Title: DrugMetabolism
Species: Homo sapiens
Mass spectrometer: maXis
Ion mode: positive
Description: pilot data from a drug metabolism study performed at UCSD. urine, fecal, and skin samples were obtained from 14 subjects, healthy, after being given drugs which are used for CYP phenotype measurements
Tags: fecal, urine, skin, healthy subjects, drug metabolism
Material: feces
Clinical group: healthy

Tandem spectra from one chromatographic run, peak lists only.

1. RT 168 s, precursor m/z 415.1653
mzs = [415.1642, 263.0810, 245.0688, 227.0607, 209.0495, 246.0715, 264.0873, 286.0959, 379.9994, 123.0443, 228.0719, 317.0825, 279.0627, 89.0533, 237.1296, 261.1401, 257.1033, 353.1000, 126.0998, 413.2234, 137.0996, 384.3096]
intensities = [999, 608, 424, 166, 90, 43, 42, 41, 37, 33, 32, 32, 30, 27, 27, 26, 25, 25, 24, 24, 23, 23]

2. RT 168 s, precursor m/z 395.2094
mzs = [395.2059, 227.0598, 211.0981, 375.1772, 221.1441, 89.0590, 393.1908, 188.1003, 133.1056, 393.1594, 222.1022, 175.1467, 337.1039, 384.2090, 393.2374, 361.1666, 212.1760, 346.4301, 167.0705, 333.1812, 347.1485, 311.1255]
intensities = [999, 88, 85, 82, 78, 58, 55, 52, 50, 50, 49, 47, 46, 43, 41, 40, 38, 38, 36, 36, 36, 35]

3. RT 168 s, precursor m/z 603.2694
mzs = [415.1659, 245.0700, 416.1671, 263.0857, 337.1081, 417.1736, 415.0986, 433.1705, 264.0817, 228.0644, 365.1374, 419.1752]
intensities = [999, 182, 154, 121, 77, 58, 39, 37, 35, 33, 33, 33]

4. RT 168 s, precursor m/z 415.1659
mzs = [415.1674, 245.0702, 263.0787, 227.0636, 133.0844, 166.0889, 177.1119, 233.0654, 373.1460, 144.0789, 413.2218, 386.0290, 246.0845, 385.7422, 413.1649, 377.1922, 324.2796, 185.1321, 179.1033, 228.0673, 364.0025, 220.0838]
intensities = [999, 984, 549, 285, 176, 165, 144, 126, 120, 115, 109, 100, 94, 91, 91, 88, 85, 82, 79, 79, 79, 76]

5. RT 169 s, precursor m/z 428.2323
mzs = [428.2339, 311.1203, 237.1545, 298.0850, 357.1638, 207.0760, 129.0502, 313.1074, 223.0660, 372.2754, 392.1833, 338.2137, 399.1160, 378.1645, 149.0615, 305.0687, 334.0954, 227.0134, 370.1861, 245.0700, 298.1463, 257.0839]
intensities = [999, 132, 127, 98, 90, 82, 79, 76, 73, 70, 70, 68, 68, 65, 62, 62, 62, 59, 59, 56, 56, 53]

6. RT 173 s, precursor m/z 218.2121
mzs = [218.2131, 105.0329, 197.0068, 215.0157, 98.9852, 198.0872, 209.0387, 212.9529, 106.0327, 156.0450, 189.1070, 182.1860, 161.9989]
intensities = [999, 85, 63, 42, 37, 37, 37, 37, 32, 32, 32, 29, 27]

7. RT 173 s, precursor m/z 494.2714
mzs = [494.2696, 151.0347, 185.0800, 491.2614, 279.1409, 295.0915, 297.1446, 89.0578, 166.0847, 321.1269, 149.0780, 434.5060, 238.9899, 475.1570, 483.2631, 153.0602, 210.1179, 280.1554, 286.1028, 359.1166, 474.2714, 267.0540]
intensities = [999, 295, 254, 142, 139, 112, 106, 101, 98, 96, 93, 87, 79, 79, 79, 76, 71, 71, 71, 71, 71, 68]

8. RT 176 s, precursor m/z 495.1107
mzs = [303.0321, 267.0535, 285.0671, 459.1334, 305.0302, 285.0187, 495.1084, 304.0295, 301.0945, 249.0434, 287.0133, 493.1836, 460.1467, 388.1080, 268.0626, 286.0229, 160.9865, 311.0731, 283.0849, 339.0892, 303.2155, 491.5924]
intensities = [999, 634, 589, 551, 455, 271, 239, 228, 205, 160, 132, 109, 105, 96, 92, 92, 85, 85, 81, 81, 77, 77]

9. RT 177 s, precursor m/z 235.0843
mzs = [233.0781, 235.0850, 143.0370, 168.0057]
intensities = [999, 911, 272, 170]

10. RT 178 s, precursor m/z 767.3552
mzs = [767.3500, 343.1626, 591.3276, 519.1977, 520.2082, 589.2913, 765.3207, 689.7247, 765.3840, 562.6182, 215.1447, 414.0743, 344.1667, 633.1738, 702.0495, 590.2994, 195.1182, 743.7604, 605.9482, 355.1172, 347.1516, 512.5284]
intensities = [999, 285, 280, 266, 174, 171, 140, 118, 112, 106, 101, 101, 95, 95, 95, 90, 87, 84, 81, 78, 76, 73]

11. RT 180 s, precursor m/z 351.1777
mzs = [351.1780, 235.0955, 349.1646, 183.0848, 349.1964, 314.2377, 207.0323, 179.0017, 247.9366, 297.1298, 234.1698, 294.1554, 139.0678, 245.1903, 250.1182, 277.1076, 187.1082, 250.9343, 334.1998, 201.0978, 236.1025, 251.1218]
intensities = [999, 497, 282, 200, 184, 179, 169, 149, 149, 149, 128, 128, 123, 123, 123, 123, 118, 118, 118, 113, 113, 113]

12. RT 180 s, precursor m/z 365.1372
mzs = [365.1366, 363.2174, 275.0612, 349.1185, 89.0523, 189.0865, 363.2766, 235.0992, 237.0916, 326.1281, 300.0129, 323.1889, 363.1873, 221.1565, 266.0608, 244.1091, 259.0351, 99.0421, 175.1120, 247.1132, 267.0998, 320.0079]
intensities = [999, 64, 34, 29, 28, 28, 28, 27, 27, 27, 26, 26, 26, 24, 24, 22, 22, 21, 21, 21, 21, 20]

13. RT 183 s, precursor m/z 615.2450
mzs = [615.2448, 337.1083, 303.1618, 483.1170, 95.0296, 369.7331, 395.9723, 595.2625, 397.2226, 386.8670, 391.9012, 455.1680, 210.1186, 245.9393, 343.1597, 351.1481, 533.9817, 257.0901, 407.0598, 437.0875, 462.0709, 612.7352]
intensities = [999, 107, 87, 85, 83, 78, 73, 70, 68, 66, 66, 66, 63, 63, 63, 63, 63, 61, 61, 61, 58, 58]

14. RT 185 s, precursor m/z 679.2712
mzs = [365.1350, 366.1415, 337.1061, 338.1076, 611.3026, 367.1892, 619.1911, 567.1725, 365.1944, 257.1318, 367.1498, 422.2488, 549.0787, 461.1560, 411.4985, 599.3996, 140.0354, 343.0123, 495.6573, 542.2252, 145.0851, 336.9672]
intensities = [999, 375, 353, 199, 132, 92, 90, 88, 80, 78, 72, 66, 66, 64, 62, 54, 52, 52, 52, 52, 50, 50]

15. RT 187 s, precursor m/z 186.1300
mzs = [163.1144, 145.1028, 186.1319, 127.0901, 107.0466, 181.1194, 105.9309, 148.9586, 84.9548, 156.0882, 158.1396, 146.1074, 130.9663, 164.1146, 118.9364, 128.0923, 182.1383, 135.9379, 135.9712]
intensities = [999, 395, 277, 147, 94, 89, 77, 75, 72, 67, 67, 65, 60, 58, 55, 53, 53, 46, 46]

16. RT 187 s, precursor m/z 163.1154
mzs = [140.0581, 163.1124, 140.0329, 105.0264, 116.9686, 119.0440, 141.9728, 157.9883]
intensities = [999, 373, 296, 252, 209, 209, 209, 209]

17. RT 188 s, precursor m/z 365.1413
mzs = [365.1378, 363.1800, 363.2103, 207.1095, 259.1172, 149.0601, 303.9474, 356.7599, 159.1130, 294.9781, 263.1315, 291.0899, 182.0586, 233.1042, 307.1908, 249.1087, 279.0052, 325.0594, 329.1677, 165.0901, 215.1062, 265.1515]
intensities = [999, 116, 65, 30, 27, 27, 27, 26, 24, 22, 21, 21, 20, 20, 20, 19, 17, 16, 16, 15, 15, 15]

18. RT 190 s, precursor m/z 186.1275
mzs = [163.1150, 181.1218, 145.1025, 186.1298, 127.0906, 89.0443, 102.9656, 99.0579, 115.0561, 95.0164, 79.0188, 148.9597, 128.0926, 145.9503, 181.9485, 163.0028, 84.9565, 107.0474, 181.0390, 116.9590, 113.9599, 126.0990]
intensities = [999, 243, 193, 159, 100, 90, 90, 87, 87, 78, 75, 75, 72, 72, 68, 65, 62, 62, 62, 59, 50, 50]

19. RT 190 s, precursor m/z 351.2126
mzs = [349.1617, 349.1964, 258.0907, 155.0852, 228.9316, 276.9291, 317.1804, 293.0550, 159.9516, 245.9431, 163.0666, 230.0414, 97.9879, 167.9799, 186.9634, 197.0823, 235.0410, 325.1298, 151.1018, 149.0674, 266.9624, 267.9961]
intensities = [999, 488, 384, 372, 349, 349, 337, 325, 314, 314, 302, 302, 290, 279, 279, 279, 279, 267, 256, 232, 232, 232]

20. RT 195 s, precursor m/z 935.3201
mzs = [935.3164, 583.2546, 297.1264, 759.2943, 584.2676, 760.2916, 762.3188, 265.0990, 797.1734, 535.9153, 870.3642, 790.0210, 585.2573, 717.8214, 427.1552, 913.7177, 887.1107, 895.0945, 510.6522, 749.1536, 355.2236, 806.4756]
intensities = [999, 700, 255, 254, 199, 136, 77, 67, 67, 58, 58, 57, 52, 52, 51, 51, 49, 46, 45, 45, 44, 44]

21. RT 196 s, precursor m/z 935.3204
mzs = [935.3196, 759.2867, 583.2557, 760.2789, 584.2521, 741.2765, 585.2730, 775.0941, 297.1236, 817.3168, 679.9823, 677.3970, 683.0557, 477.0686, 584.2172, 826.0976, 309.1751, 471.7536, 525.0101, 469.1066, 667.7234, 670.7372]
intensities = [999, 726, 611, 216, 162, 124, 113, 101, 92, 88, 80, 73, 73, 71, 71, 71, 65, 63, 63, 61, 61, 59]

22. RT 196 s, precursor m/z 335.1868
mzs = [335.1822, 333.1667, 262.1555, 319.1970, 281.0092, 151.0614, 303.1123, 333.2017, 210.8844, 320.1506, 150.0586, 146.9697, 148.1137, 239.7791, 277.1356, 291.2552, 239.0848, 291.1133, 185.1181, 219.9642, 296.9405, 317.1887]
intensities = [999, 128, 79, 60, 56, 52, 52, 52, 48, 48, 46, 45, 45, 45, 45, 45, 43, 41, 39, 39, 39, 39]

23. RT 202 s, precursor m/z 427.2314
mzs = [427.2339, 211.0898, 365.1301, 128.0677, 227.1296, 363.2181, 317.1503, 336.0640, 249.1076, 153.1270, 159.1237, 240.0528, 304.1745, 363.1170, 407.2198, 167.0643, 380.2034, 253.1065, 377.2413, 379.1899, 425.2597, 197.0126]
intensities = [999, 141, 116, 113, 110, 100, 94, 94, 91, 85, 85, 85, 85, 85, 85, 78, 78, 75, 75, 75, 75, 72]

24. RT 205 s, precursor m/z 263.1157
mzs = [261.1112, 263.1152, 105.0300]
intensities = [999, 338, 34]

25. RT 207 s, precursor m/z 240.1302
mzs = [163.0741, 105.0306, 117.0873, 164.0804, 214.2246]
intensities = [999, 314, 117, 107, 39]

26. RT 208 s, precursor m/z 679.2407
mzs = [365.1355, 337.1085, 366.1431, 338.1086, 528.9571, 588.6828, 534.3010, 423.1835, 125.0791, 379.0179, 329.1613, 410.9396, 339.1135, 362.9221, 523.2811, 526.9868, 580.1756, 491.1836, 569.1516, 137.0937, 307.0800, 331.1351]
intensities = [999, 528, 253, 187, 96, 96, 94, 91, 83, 83, 77, 77, 72, 69, 69, 69, 69, 66, 66, 63, 63, 63]

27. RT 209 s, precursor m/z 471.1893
mzs = [471.1934, 453.2714, 341.0411, 450.9523, 443.0361, 319.1111, 205.0180, 439.5405, 343.1297, 211.1492, 403.1705, 233.1121, 443.5222, 298.2294, 302.0949, 341.0154, 464.5503, 427.2735, 281.9590, 270.1287, 382.1692, 438.9787]
intensities = [999, 178, 175, 131, 128, 124, 118, 118, 114, 111, 111, 108, 108, 104, 104, 101, 101, 98, 94, 91, 91, 91]

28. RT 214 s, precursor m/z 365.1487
mzs = [237.0992, 243.1085, 242.1103, 363.1832, 139.1083, 231.0798, 261.1119, 313.1445, 211.0663, 326.1192, 336.8996, 253.0140, 265.9065, 193.0872, 287.8788, 220.9915, 337.2042]
intensities = [999, 969, 757, 696, 666, 666, 666, 666, 636, 636, 636, 606, 606, 575, 575, 484, 484]

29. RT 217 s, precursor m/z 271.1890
mzs = [271.1907, 185.9596, 248.0380, 259.2866, 133.0229, 249.0421, 201.9647, 162.1115, 187.0339, 147.1170, 228.1340, 249.0743, 234.2333, 203.0201]
intensities = [999, 133, 120, 113, 110, 99, 96, 89, 89, 79, 79, 72, 62, 55]

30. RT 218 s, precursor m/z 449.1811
mzs = [449.1785, 133.0627, 407.0569, 333.0959, 227.1246, 334.0970, 288.1776, 141.0854, 307.1444, 337.0975, 433.9187, 433.1194, 171.1008, 367.2401, 139.1087, 347.1497, 412.1762, 447.2300, 229.1586, 256.1194, 275.0695, 401.2277]
intensities = [999, 185, 133, 103, 79, 70, 61, 59, 59, 59, 59, 58, 54, 52, 51, 51, 51, 51, 45, 45, 45, 45]

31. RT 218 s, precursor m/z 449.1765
mzs = [449.1765, 447.2477, 311.1890, 217.0646, 295.1023, 407.0338, 153.0966, 265.3123, 289.1754, 417.1858, 430.1313, 306.1639, 135.0016, 249.1132, 407.0708, 191.0650, 261.0670, 349.1555, 418.2008, 282.1377, 315.1380, 430.2394]
intensities = [999, 126, 119, 102, 99, 99, 95, 95, 95, 92, 92, 88, 82, 82, 82, 78, 78, 78, 78, 75, 75, 75]

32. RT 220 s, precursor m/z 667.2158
mzs = [353.1002, 337.1060, 354.1034, 338.1136, 355.0967, 465.2599, 504.7593, 519.2148, 522.5178, 215.1266, 338.0317, 351.2077, 367.6965, 544.2209, 338.2704, 335.1798, 493.0802, 408.0346, 209.0823, 290.1599, 399.0793, 399.2262]
intensities = [999, 739, 327, 158, 69, 51, 51, 40, 39, 38, 38, 36, 36, 36, 34, 33, 33, 32, 31, 31, 31, 31]

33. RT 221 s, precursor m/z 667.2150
mzs = [353.1009, 337.1057, 354.1079, 338.1106, 353.0363, 622.0244, 355.1112, 389.2030]
intensities = [999, 506, 241, 150, 55, 53, 42, 32]

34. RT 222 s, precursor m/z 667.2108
mzs = [353.0983, 337.1038, 354.1028, 338.1042, 355.1031, 244.1571, 257.0971, 497.5526, 191.0829, 665.4380, 475.2394, 536.5366, 337.1393, 353.1486, 622.7144, 243.0612, 354.2333, 220.2141, 293.0383, 308.1356, 484.5311, 515.2411]
intensities = [999, 421, 166, 146, 125, 89, 89, 89, 82, 82, 79, 77, 74, 74, 74, 72, 72, 69, 69, 69, 69, 69]

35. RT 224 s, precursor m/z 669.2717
mzs = [337.1052, 353.1035, 669.2734, 610.2453, 609.2596, 354.1001, 355.1050, 622.0262, 410.9731, 462.8950, 629.0988, 212.1320, 496.7516, 595.5449, 191.1269, 210.1108, 284.0982, 170.1020, 180.1018, 340.1383, 117.0890, 233.1126]
intensities = [999, 436, 324, 99, 93, 77, 74, 62, 57, 56, 46, 44, 44, 44, 43, 40, 40, 38, 38, 38, 37, 37]

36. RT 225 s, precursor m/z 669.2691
mzs = [337.1034, 353.0973, 669.2791, 354.1088, 338.1111, 610.2482, 667.3167, 622.0326, 549.2460, 243.1034, 609.2550, 667.2551, 624.4202, 462.2678, 525.0652, 623.0272, 131.0090, 499.0043, 475.9940, 666.2872, 367.1361, 415.0365]
intensities = [999, 932, 653, 355, 310, 224, 187, 150, 129, 126, 123, 116, 113, 104, 101, 101, 98, 98, 95, 95, 92, 89]

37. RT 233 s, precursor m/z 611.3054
mzs = [611.3044, 401.2213, 559.3678, 609.3227, 407.0612, 426.1961, 493.2522, 155.1094, 442.1461, 609.3796, 150.0523, 303.2038, 332.1571, 99.0791, 408.0911, 437.2109, 569.0245, 590.2948, 321.1696, 376.7007, 401.3051, 481.0285]
intensities = [999, 99, 97, 92, 87, 80, 80, 77, 77, 77, 75, 75, 72, 70, 70, 70, 70, 70, 67, 65, 65, 65]

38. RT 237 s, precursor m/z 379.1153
mzs = [379.1139, 140.0942, 218.1233, 359.2640, 151.1080, 107.0798, 255.0100, 289.9495, 162.9708, 290.0302, 266.1036, 339.1691, 159.1142, 345.2668, 354.0007, 184.0180, 113.9645, 335.9916, 363.1711, 313.2018, 353.0229, 165.0863]
intensities = [999, 130, 112, 103, 91, 82, 80, 77, 74, 74, 68, 68, 65, 62, 62, 59, 56, 53, 53, 50, 50, 47]

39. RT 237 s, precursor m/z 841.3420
mzs = [841.3430, 781.3236, 721.2961, 206.1377, 553.0176, 601.2589, 566.5517, 683.7448, 782.3781, 485.2628, 819.6434, 760.0054, 546.2271, 561.2164, 781.2672, 837.7245, 609.2428, 194.0742, 413.1448, 628.2028, 784.4612, 235.1656]
intensities = [999, 284, 109, 93, 84, 84, 82, 82, 82, 79, 77, 75, 70, 68, 68, 68, 63, 61, 61, 61, 61, 58]

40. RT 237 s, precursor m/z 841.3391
mzs = [841.3417, 756.2777, 366.2267, 601.2598, 721.2950, 821.2146, 249.9999, 664.3281, 526.0932, 661.2760, 125.0979, 364.2230, 484.9214, 535.2789, 553.1568, 707.1126, 793.6028, 293.9937, 187.1177, 302.9466, 675.4177, 781.3819]
intensities = [999, 155, 120, 117, 107, 101, 98, 98, 95, 95, 89, 85, 85, 85, 85, 85, 85, 82, 79, 79, 79, 79]

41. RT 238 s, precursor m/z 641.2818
mzs = [641.2910, 453.1897, 245.0730, 311.1506, 454.1863, 133.0889, 471.1913, 639.6618, 246.0821, 227.1283, 415.1625, 618.0125, 337.1032, 437.2786, 531.1770, 331.2427, 171.1149, 321.0250, 395.0225, 164.0695, 472.1895, 485.1664]
intensities = [999, 341, 178, 169, 166, 134, 131, 128, 125, 122, 117, 111, 108, 99, 99, 96, 93, 90, 87, 82, 82, 82]

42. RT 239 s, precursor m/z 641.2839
mzs = [641.2855, 453.1848, 534.9792, 524.5847, 227.1199, 639.3588, 471.1913, 117.0448, 227.0580, 639.2814, 296.3603, 454.1837, 511.1161, 597.0282, 475.1393, 133.9748, 227.0340, 411.2101, 422.6815, 579.0128, 230.9281, 336.2651]
intensities = [999, 255, 165, 162, 146, 139, 126, 119, 119, 112, 106, 103, 103, 103, 93, 86, 86, 86, 86, 79, 76, 76]

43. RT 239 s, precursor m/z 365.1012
mzs = [365.1051, 243.1031, 209.0386, 240.1066, 362.1878, 233.0810, 287.0706, 247.0857, 318.1980, 323.1536, 175.1129, 179.0959, 244.1683, 276.1328, 280.1762, 156.9771, 351.1410, 231.1240, 349.1505, 138.0254, 344.1109, 361.1903]
intensities = [999, 156, 78, 78, 78, 64, 64, 61, 61, 61, 59, 59, 59, 59, 59, 50, 50, 47, 47, 45, 45, 45]

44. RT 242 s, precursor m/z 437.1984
mzs = [437.1957, 435.2791, 375.0783, 397.1808, 377.2327, 399.0736, 141.0709, 333.1696, 246.1034, 386.1577, 291.0662, 123.0515, 355.0511, 332.9238, 371.2072, 427.0399, 198.1380, 235.0040, 281.1437, 284.1321, 285.1126, 385.1011]
intensities = [999, 103, 97, 81, 63, 63, 59, 59, 57, 57, 55, 53, 51, 47, 47, 47, 43, 43, 43, 43, 43, 41]

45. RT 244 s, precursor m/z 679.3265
mzs = [365.1402, 338.1053, 679.3325, 366.1460, 367.2462, 379.7017, 337.0909, 440.4793, 539.7866, 365.1028, 179.0636, 677.4426, 404.3296, 597.2996, 123.0373, 292.1293, 369.1747, 412.2930, 501.2959, 259.0585, 278.2154, 636.9960]
intensities = [999, 237, 237, 137, 127, 113, 100, 97, 95, 84, 79, 79, 76, 74, 71, 66, 66, 66, 66, 63, 63, 63]

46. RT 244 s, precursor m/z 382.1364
mzs = [335.1450, 259.0775, 207.0438, 149.0532, 367.2517, 338.9938, 362.1417, 201.0520, 235.0661, 260.9570, 121.0974, 145.0113, 148.1178, 284.0410, 311.0821, 91.0498, 271.1389, 182.0088, 213.0302, 333.1730]
intensities = [999, 603, 586, 517, 517, 482, 448, 431, 413, 396, 379, 379, 379, 362, 362, 310, 310, 276, 276, 276]

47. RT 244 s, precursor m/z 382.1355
mzs = [213.0317, 231.1395, 341.0644, 313.1443, 289.0160, 237.1588, 267.1534, 352.1316, 108.0564, 335.1501, 301.1262, 320.2053, 295.2025, 327.0524, 259.0853]
intensities = [999, 846, 820, 769, 717, 640, 640, 615, 589, 589, 512, 512, 461, 461, 410]

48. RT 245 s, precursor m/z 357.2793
mzs = [357.2830, 203.1808, 163.0747, 221.1548, 355.2812, 217.2073, 275.2029, 257.2327, 292.2441, 191.8258, 93.0633, 157.0994, 343.0311, 355.2041, 191.1463, 195.1371, 158.9965, 183.1009, 244.9520, 272.8706, 121.0832, 174.1377]
intensities = [999, 178, 127, 119, 106, 103, 101, 87, 87, 82, 80, 77, 77, 72, 69, 69, 64, 64, 64, 64, 61, 61]

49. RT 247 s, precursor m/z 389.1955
mzs = [389.1981, 387.2133, 149.0300, 244.9213, 143.0705, 251.0548, 149.0567, 321.1385, 141.0181, 240.9971, 345.1974, 109.0994, 373.9699, 305.0377, 209.1879, 386.9786, 133.0632, 342.9897, 152.9704, 273.1648, 333.1035, 333.1884]
intensities = [999, 192, 119, 119, 104, 89, 86, 86, 82, 82, 82, 79, 79, 76, 73, 73, 70, 67, 64, 61, 61, 61]

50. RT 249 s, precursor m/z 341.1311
mzs = [339.1117, 200.1271, 204.0522, 283.0127, 295.1429, 163.0724, 240.8404, 337.1004, 339.2140, 279.2301, 325.0311, 149.0581, 338.1147, 201.1451, 165.0880, 110.0987, 265.0138, 99.0771, 120.0751, 119.9907, 163.0483, 269.0441]
intensities = [999, 104, 77, 77, 77, 75, 75, 73, 66, 61, 61, 59, 59, 57, 52, 50, 50, 48, 43, 41, 41, 41]

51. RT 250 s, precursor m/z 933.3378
mzs = [619.2247, 620.2269, 621.2269, 637.2350, 469.0473, 451.0367, 638.2365]
intensities = [999, 289, 108, 70, 68, 55, 35]

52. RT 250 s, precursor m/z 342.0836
mzs = [149.0587, 105.0309, 283.0270, 265.0162, 342.0821, 239.0011, 163.0737, 150.0610, 253.2201, 281.0353, 106.0354, 284.0319, 194.9756, 340.1150, 267.0190, 212.9863, 266.0193, 240.0029, 254.2211, 182.9703, 285.0244]
intensities = [999, 832, 698, 200, 157, 152, 126, 126, 93, 81, 80, 79, 74, 69, 53, 53, 42, 38, 37, 34, 32]

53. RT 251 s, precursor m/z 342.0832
mzs = [149.0579, 105.0307, 283.0271, 265.0154, 342.0858, 163.0737, 238.9997, 253.2121, 150.0622, 340.1182, 284.0307, 281.0356, 106.0331, 182.9714, 200.9855, 220.9866, 285.0279, 267.0192, 254.2159, 149.0210, 266.0165, 212.9838]
intensities = [999, 931, 659, 270, 267, 245, 190, 160, 127, 123, 102, 87, 79, 68, 68, 59, 57, 57, 51, 47, 47, 44]

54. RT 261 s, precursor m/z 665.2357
mzs = [351.1231, 337.1077, 338.1069, 352.1219, 351.0733, 329.1736, 357.1390, 663.4563, 490.1200, 523.3187, 602.0266, 259.1693, 265.0517, 622.0275, 354.1936, 398.1140, 511.2045, 558.0172, 204.1770, 302.1683, 628.9949, 193.1219]
intensities = [999, 756, 188, 174, 74, 72, 72, 72, 70, 70, 70, 63, 59, 59, 55, 53, 53, 53, 51, 51, 51, 49]

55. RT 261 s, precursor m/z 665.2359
mzs = [351.1210, 337.1068, 338.1121, 352.1255, 339.1052, 357.1475, 149.0655, 661.4207, 293.2087, 289.0182, 348.6651, 363.1494, 316.1282, 508.0257, 237.2157, 138.0942, 171.1015, 502.3291, 253.0581, 283.1652, 393.1864, 586.5700]
intensities = [999, 692, 150, 122, 65, 55, 54, 51, 49, 47, 46, 46, 45, 43, 41, 39, 39, 39, 38, 38, 38, 38]

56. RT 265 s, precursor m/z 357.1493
mzs = [357.1487, 149.0596, 267.2419, 321.2416, 161.0085, 268.2414, 332.3119, 319.1118, 219.0926, 326.8506, 331.2043, 333.2885, 133.0900, 309.9177, 97.1005, 258.8565, 297.2780, 322.2343, 293.2400, 355.2945]
intensities = [999, 154, 97, 97, 85, 85, 85, 72, 67, 67, 61, 59, 54, 54, 51, 49, 49, 49, 44, 41]

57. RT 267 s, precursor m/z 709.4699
mzs = [709.4698, 365.1309, 366.1414, 337.1049, 707.3651, 684.4481, 707.4161, 675.3519, 147.0779, 353.1674, 483.7502, 655.0933, 175.1478, 183.0819, 644.9691, 172.0643, 392.7278, 447.2820, 297.0120, 161.0970, 241.1094, 396.7053]
intensities = [999, 202, 180, 144, 126, 99, 91, 89, 78, 76, 73, 73, 71, 71, 71, 68, 68, 68, 63, 61, 61, 61]

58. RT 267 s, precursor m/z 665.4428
mzs = [665.4476, 663.4086, 287.1902, 338.0974, 199.1255, 100.9783, 631.3937, 81.0628, 561.1611, 624.3750, 582.0410, 337.2307, 361.0684, 662.3940, 309.2815, 590.6234, 621.2781, 327.1900, 366.1111, 458.3282, 555.1689, 645.1030]
intensities = [999, 166, 92, 92, 90, 87, 84, 81, 79, 76, 73, 71, 68, 65, 62, 62, 62, 60, 60, 60, 60, 60]

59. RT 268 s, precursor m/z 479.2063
mzs = [479.2027, 339.2874, 143.0133, 137.1292, 338.6875, 431.2326, 433.0236, 476.2693, 348.2183, 382.9199, 437.4325, 476.2903, 233.0404, 262.8898, 404.3044, 435.6914, 281.9510, 168.1668, 348.1395, 357.0879, 437.0971, 366.2944]
intensities = [999, 103, 100, 97, 88, 85, 85, 85, 82, 82, 82, 82, 79, 79, 79, 79, 76, 73, 73, 73, 73, 67]

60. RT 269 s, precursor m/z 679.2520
mzs = [337.1060, 365.1370, 338.1085, 366.1397]
intensities = [999, 581, 192, 99]
